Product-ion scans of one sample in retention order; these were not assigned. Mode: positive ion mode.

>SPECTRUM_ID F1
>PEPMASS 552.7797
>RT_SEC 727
peak 95.1247 / 221
peak 221.2223 / 201
peak 464.6617 / 201
peak 482.6765 / 265
peak 492.7032 / 268
peak 493.7076 / 224
peak 506.7211 / 285
peak 508.7012 / 1000
peak 509.7091 / 640
peak 510.7115 / 366
peak 520.7346 / 402
peak 550.7177 / 257
peak 550.7996 / 556
peak 552.7794 / 782
//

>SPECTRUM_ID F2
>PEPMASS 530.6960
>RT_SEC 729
peak 147.0892 / 95
peak 148.1593 / 102
peak 150.1513 / 116
peak 164.1583 / 108
peak 247.2870 / 112
peak 256.9939 / 110
peak 259.2009 / 99
peak 262.2054 / 93
peak 294.2631 / 99
peak 373.4590 / 119
peak 434.7286 / 100
peak 495.7553 / 136
peak 528.7131 / 477
peak 530.6916 / 1000
//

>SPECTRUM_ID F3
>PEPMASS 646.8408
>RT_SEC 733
peak 105.1045 / 188
peak 110.1407 / 237
peak 121.1150 / 179
peak 137.1541 / 188
peak 138.9460 / 208
peak 140.1272 / 175
peak 141.1504 / 182
peak 183.0847 / 175
peak 299.1526 / 221
peak 370.4258 / 175
peak 579.8847 / 214
peak 588.2883 / 240
peak 630.8273 / 299
peak 646.8364 / 1000
//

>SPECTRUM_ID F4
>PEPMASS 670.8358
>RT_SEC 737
peak 124.1284 / 164
peak 150.1774 / 147
peak 162.1550 / 167
peak 165.1680 / 153
peak 166.1533 / 983
peak 227.0279 / 169
peak 253.0017 / 150
peak 253.2516 / 158
peak 274.1221 / 169
peak 313.3777 / 164
peak 329.3503 / 147
peak 394.4380 / 155
peak 667.8049 / 356
peak 670.8388 / 1000
//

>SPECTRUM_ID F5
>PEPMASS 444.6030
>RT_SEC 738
peak 151.1560 / 985
peak 160.1790 / 676
peak 177.1896 / 661
peak 189.0798 / 618
peak 199.1420 / 853
peak 200.2039 / 691
peak 205.1683 / 838
peak 227.1657 / 1000
peak 249.2651 / 456
peak 268.2487 / 676
peak 278.2289 / 721
peak 327.3041 / 632
peak 387.4215 / 588
peak 441.4445 / 647
//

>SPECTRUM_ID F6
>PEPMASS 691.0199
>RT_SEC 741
peak 147.1507 / 94
peak 166.1527 / 109
peak 180.1778 / 98
peak 210.2352 / 116
peak 456.1501 / 100
peak 468.6675 / 101
peak 481.7094 / 109
peak 508.7096 / 167
peak 510.7364 / 141
peak 549.6674 / 98
peak 602.7794 / 101
peak 688.8690 / 154
peak 688.9222 / 101
peak 691.0214 / 1000
//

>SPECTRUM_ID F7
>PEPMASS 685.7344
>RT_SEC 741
peak 135.0509 / 130
peak 135.1225 / 147
peak 141.1790 / 186
peak 165.1655 / 172
peak 174.2134 / 162
peak 176.1765 / 245
peak 315.0687 / 140
peak 327.3451 / 159
peak 538.7931 / 157
peak 617.7234 / 1000
peak 618.7247 / 681
peak 619.7211 / 157
peak 682.8295 / 135
peak 683.8326 / 216
//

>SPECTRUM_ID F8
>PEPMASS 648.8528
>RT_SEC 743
peak 122.1130 / 152
peak 138.1510 / 258
peak 140.1218 / 268
peak 194.2233 / 186
peak 223.1413 / 176
peak 239.2327 / 217
peak 281.6919 / 154
peak 340.2858 / 157
peak 429.3081 / 164
peak 520.7618 / 159
peak 522.7776 / 159
peak 630.8334 / 173
peak 632.8508 / 193
peak 646.8481 / 1000
//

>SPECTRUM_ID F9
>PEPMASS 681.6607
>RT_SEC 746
peak 148.1430 / 66
peak 174.1573 / 72
peak 189.2294 / 73
peak 325.1902 / 76
peak 379.2621 / 94
peak 381.2735 / 214
peak 383.2698 / 153
peak 437.3549 / 133
peak 448.5236 / 80
peak 453.3830 / 72
peak 531.7330 / 75
peak 538.7704 / 68
peak 617.7226 / 71
peak 681.6617 / 1000
//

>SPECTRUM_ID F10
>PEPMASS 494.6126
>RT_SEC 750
peak 111.1273 / 76
peak 198.2399 / 76
peak 226.2739 / 245
peak 228.2506 / 103
peak 242.3069 / 278
peak 254.3084 / 380
peak 255.3042 / 77
peak 256.2894 / 88
peak 282.3419 / 183
peak 283.3409 / 104
peak 465.5687 / 70
peak 474.5467 / 90
peak 492.2906 / 70
peak 492.5971 / 1000
//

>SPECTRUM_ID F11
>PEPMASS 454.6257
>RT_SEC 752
peak 109.1303 / 897
peak 125.1197 / 692
peak 141.1299 / 795
peak 159.0050 / 795
peak 177.1747 / 615
peak 223.2066 / 744
peak 228.7713 / 1000
peak 231.0079 / 667
peak 254.3051 / 615
peak 267.1965 / 846
peak 304.1583 / 744
peak 306.7167 / 615
peak 349.3368 / 731
peak 442.8335 / 641
//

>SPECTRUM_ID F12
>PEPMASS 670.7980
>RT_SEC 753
peak 124.1203 / 95
peak 143.1065 / 96
peak 166.1445 / 106
peak 221.0732 / 95
peak 297.3590 / 139
peak 300.1956 / 96
peak 300.3679 / 158
peak 311.3817 / 150
peak 533.6920 / 91
peak 539.7376 / 139
peak 579.7677 / 96
peak 667.8300 / 88
peak 668.9120 / 90
peak 670.7981 / 1000
//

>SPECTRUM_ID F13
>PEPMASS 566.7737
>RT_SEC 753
peak 254.2861 / 345
peak 282.9525 / 301
peak 466.6874 / 393
peak 479.6666 / 402
peak 492.6769 / 284
peak 508.6809 / 314
peak 510.6501 / 266
peak 510.7044 / 520
peak 511.7132 / 493
peak 520.7306 / 957
peak 548.7417 / 375
peak 564.7668 / 306
peak 564.8071 / 616
peak 566.7798 / 1000
//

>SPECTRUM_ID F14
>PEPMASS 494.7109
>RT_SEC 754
peak 96.1161 / 13
peak 109.1358 / 15
peak 162.1011 / 15
peak 176.1253 / 11
peak 217.1854 / 12
peak 245.1879 / 12
peak 387.0688 / 12
peak 397.4715 / 19
peak 450.5239 / 12
peak 455.9457 / 12
peak 464.6520 / 32
peak 471.1748 / 13
peak 492.6954 / 216
peak 494.7115 / 1000
//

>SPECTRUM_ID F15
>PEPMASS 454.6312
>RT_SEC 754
peak 101.0964 / 946
peak 132.1396 / 729
peak 161.1349 / 1000
peak 163.0428 / 838
peak 173.2246 / 757
peak 191.1277 / 797
peak 269.3163 / 878
peak 327.3300 / 689
peak 337.7197 / 865
peak 432.0284 / 703
peak 436.3740 / 729
peak 437.6832 / 729
peak 446.0495 / 729
peak 452.6540 / 852
//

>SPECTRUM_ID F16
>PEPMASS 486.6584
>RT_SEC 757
peak 107.1044 / 169
peak 121.0988 / 125
peak 161.1868 / 125
peak 229.2522 / 125
peak 273.2327 / 115
peak 282.0474 / 120
peak 304.9654 / 139
peak 443.4987 / 134
peak 466.6752 / 118
peak 467.6974 / 167
peak 483.6874 / 675
peak 483.7627 / 247
peak 484.6879 / 739
peak 486.6579 / 1000
//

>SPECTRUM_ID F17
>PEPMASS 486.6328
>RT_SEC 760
peak 124.1197 / 612
peak 139.1070 / 238
peak 198.8738 / 208
peak 233.0859 / 197
peak 295.1675 / 241
peak 303.3040 / 173
peak 367.2705 / 208
peak 467.6621 / 184
peak 479.4160 / 184
peak 480.3611 / 184
peak 482.5902 / 211
peak 483.6630 / 976
peak 483.7614 / 248
peak 484.6663 / 1000
//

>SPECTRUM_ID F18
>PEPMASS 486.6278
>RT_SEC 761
peak 114.1536 / 150
peak 120.1151 / 182
peak 125.1258 / 166
peak 133.0982 / 164
peak 133.1235 / 164
peak 147.8574 / 150
peak 180.1861 / 172
peak 227.1443 / 142
peak 247.2653 / 166
peak 259.3127 / 164
peak 438.4524 / 142
peak 483.6537 / 1000
peak 483.7217 / 148
peak 484.6579 / 557
//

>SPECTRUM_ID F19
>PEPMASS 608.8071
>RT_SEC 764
peak 114.1450 / 199
peak 132.1324 / 185
peak 136.0596 / 199
peak 264.3258 / 639
peak 270.2178 / 185
peak 284.3571 / 1000
peak 339.3664 / 243
peak 355.1477 / 191
peak 492.6533 / 185
peak 520.6957 / 994
peak 521.6990 / 425
peak 538.7074 / 235
peak 606.6931 / 390
peak 608.8007 / 419
//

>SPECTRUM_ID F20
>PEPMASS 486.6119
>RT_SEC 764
peak 48.9579 / 580
peak 112.1053 / 1000
peak 133.1123 / 727
peak 182.1362 / 670
peak 249.2023 / 580
peak 285.1470 / 614
peak 291.2928 / 580
peak 299.2521 / 636
peak 423.5194 / 636
peak 441.4237 / 602
peak 443.4392 / 636
peak 483.4931 / 625
peak 483.5849 / 580
peak 483.7315 / 705
//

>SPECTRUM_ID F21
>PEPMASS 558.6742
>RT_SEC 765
peak 97.1218 / 110
peak 124.1139 / 123
peak 165.1579 / 125
peak 259.2073 / 119
peak 269.3025 / 110
peak 288.2425 / 172
peak 331.3599 / 119
peak 343.2878 / 121
peak 413.7507 / 110
peak 540.6071 / 104
peak 555.6838 / 186
peak 556.6913 / 501
peak 556.7699 / 108
peak 558.6713 / 1000
//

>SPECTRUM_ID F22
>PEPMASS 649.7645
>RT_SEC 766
peak 114.1120 / 57
peak 145.9732 / 56
peak 262.3065 / 74
peak 264.3225 / 1000
peak 265.3269 / 213
peak 282.3385 / 140
peak 283.3365 / 78
peak 284.3564 / 62
peak 536.6840 / 108
peak 536.7150 / 51
peak 646.7202 / 63
peak 646.7650 / 77
peak 647.7177 / 59
peak 647.7606 / 77
//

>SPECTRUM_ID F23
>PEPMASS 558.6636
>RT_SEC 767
peak 97.0810 / 143
peak 124.1146 / 157
peak 157.0263 / 147
peak 207.1736 / 143
peak 257.2545 / 135
peak 306.3719 / 140
peak 321.2889 / 135
peak 331.0904 / 135
peak 331.2423 / 140
peak 380.2845 / 143
peak 555.6708 / 264
peak 556.3998 / 133
peak 556.6954 / 511
peak 558.6647 / 1000
//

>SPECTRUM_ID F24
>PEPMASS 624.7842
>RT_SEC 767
peak 129.0116 / 53
peak 193.0557 / 48
peak 252.3186 / 193
peak 264.3181 / 1000
peak 265.3212 / 311
peak 282.3308 / 300
peak 283.3463 / 55
peak 292.3565 / 56
peak 340.4196 / 71
peak 520.6756 / 112
peak 521.6767 / 61
peak 522.6950 / 53
peak 604.7230 / 51
peak 622.1321 / 57
//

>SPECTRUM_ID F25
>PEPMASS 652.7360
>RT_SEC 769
peak 135.1179 / 207
peak 252.3115 / 209
peak 253.3134 / 155
peak 264.3129 / 1000
peak 265.3158 / 483
peak 273.2687 / 158
peak 282.3262 / 645
peak 283.3292 / 246
peak 301.1940 / 230
peak 351.4053 / 158
peak 377.3919 / 162
peak 591.6411 / 190
peak 616.7059 / 244
peak 617.7075 / 200
//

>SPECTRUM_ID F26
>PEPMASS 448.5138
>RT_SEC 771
peak 107.9739 / 83
peak 124.1014 / 82
peak 173.1589 / 92
peak 178.9909 / 97
peak 182.2154 / 114
peak 191.1288 / 99
peak 226.2835 / 80
peak 245.1008 / 92
peak 254.0698 / 85
peak 259.1649 / 85
peak 316.1876 / 90
peak 397.9105 / 82
peak 431.2852 / 82
peak 448.5150 / 1000
//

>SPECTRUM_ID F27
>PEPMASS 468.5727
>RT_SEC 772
peak 113.1513 / 99
peak 214.2439 / 86
peak 216.2651 / 98
peak 226.2785 / 192
peak 231.2771 / 98
peak 240.2963 / 230
peak 244.2926 / 88
peak 254.3139 / 329
peak 258.3146 / 106
peak 279.9636 / 98
peak 403.4070 / 93
peak 465.3786 / 97
peak 466.6548 / 131
peak 468.5724 / 1000
//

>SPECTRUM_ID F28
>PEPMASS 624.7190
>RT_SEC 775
peak 252.2905 / 108
peak 254.3062 / 75
peak 264.2935 / 1000
peak 265.2927 / 231
peak 268.1729 / 53
peak 282.3059 / 210
peak 282.3399 / 158
peak 283.3408 / 94
peak 292.3297 / 61
peak 492.6023 / 65
peak 520.6313 / 77
peak 522.6425 / 63
peak 622.7545 / 75
peak 624.7188 / 57
//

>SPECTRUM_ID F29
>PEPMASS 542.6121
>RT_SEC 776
peak 146.0576 / 36
peak 277.1676 / 38
peak 282.3417 / 54
peak 283.3072 / 51
peak 283.3451 / 109
peak 285.3233 / 37
peak 286.3380 / 52
peak 287.3376 / 80
peak 288.3314 / 44
peak 483.5788 / 42
peak 521.6329 / 87
peak 539.6462 / 1000
peak 540.6499 / 423
peak 542.6117 / 142
//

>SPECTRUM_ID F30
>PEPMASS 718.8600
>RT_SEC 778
peak 186.1392 / 167
peak 251.2562 / 155
peak 306.2975 / 141
peak 389.7560 / 148
peak 421.2939 / 146
peak 494.5894 / 404
peak 518.5364 / 162
peak 523.6254 / 162
peak 575.5403 / 420
peak 577.5497 / 1000
peak 578.5569 / 563
peak 579.5568 / 200
peak 716.8408 / 251
peak 718.8560 / 575
//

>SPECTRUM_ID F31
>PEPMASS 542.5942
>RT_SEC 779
peak 205.0237 / 47
peak 265.2831 / 137
peak 282.1883 / 41
peak 282.3301 / 73
peak 283.0772 / 44
peak 283.3363 / 169
peak 286.3280 / 96
peak 287.3348 / 98
peak 483.5623 / 57
peak 521.6171 / 130
peak 539.6279 / 1000
peak 540.5779 / 54
peak 540.6330 / 348
peak 542.5940 / 136
//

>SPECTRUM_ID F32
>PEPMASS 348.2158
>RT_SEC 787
peak 124.0824 / 85
peak 125.0874 / 77
peak 148.0863 / 510
peak 150.0743 / 87
peak 177.1232 / 77
peak 189.1140 / 142
peak 190.1012 / 80
peak 191.0946 / 77
peak 206.1458 / 87
peak 230.1421 / 1000
peak 231.1396 / 142
peak 249.1350 / 131
peak 290.1080 / 76
peak 320.1120 / 82
//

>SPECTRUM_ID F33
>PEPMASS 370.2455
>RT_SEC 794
peak 101.0548 / 120
peak 124.0874 / 1000
peak 125.0671 / 203
peak 148.0835 / 210
peak 151.0565 / 104
peak 164.0352 / 113
peak 165.1167 / 108
peak 189.1164 / 194
peak 191.0800 / 122
peak 208.1111 / 118
peak 214.1126 / 122
peak 231.1370 / 145
peak 268.2683 / 118
peak 271.1653 / 115
//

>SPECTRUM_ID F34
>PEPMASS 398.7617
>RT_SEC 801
peak 123.1182 / 200
peak 163.0117 / 211
peak 184.0755 / 251
peak 214.9159 / 185
peak 256.0000 / 200
peak 264.2696 / 182
peak 319.1959 / 325
peak 327.2305 / 159
peak 331.2101 / 225
peak 337.2037 / 1000
peak 338.2102 / 200
peak 339.2133 / 211
peak 362.2592 / 159
peak 379.2506 / 185
//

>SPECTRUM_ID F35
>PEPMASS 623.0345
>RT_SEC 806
peak 117.0202 / 252
peak 266.2485 / 356
peak 398.9220 / 293
peak 411.9940 / 270
peak 474.7935 / 252
peak 475.9983 / 401
peak 502.8872 / 266
peak 540.0027 / 460
peak 540.1130 / 257
peak 547.7437 / 306
peak 558.0042 / 261
peak 560.8425 / 266
peak 598.4096 / 288
peak 623.0338 / 1000
//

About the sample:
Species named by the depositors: Pseudomonas aeruginosa group
Acquired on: maXis
Study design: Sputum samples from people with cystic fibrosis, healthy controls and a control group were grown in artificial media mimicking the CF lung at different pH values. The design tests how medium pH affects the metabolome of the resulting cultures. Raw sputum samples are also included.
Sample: material: sputum culture in artificial CF medium; setting: pH 7
Study: WinCF pH Experiments
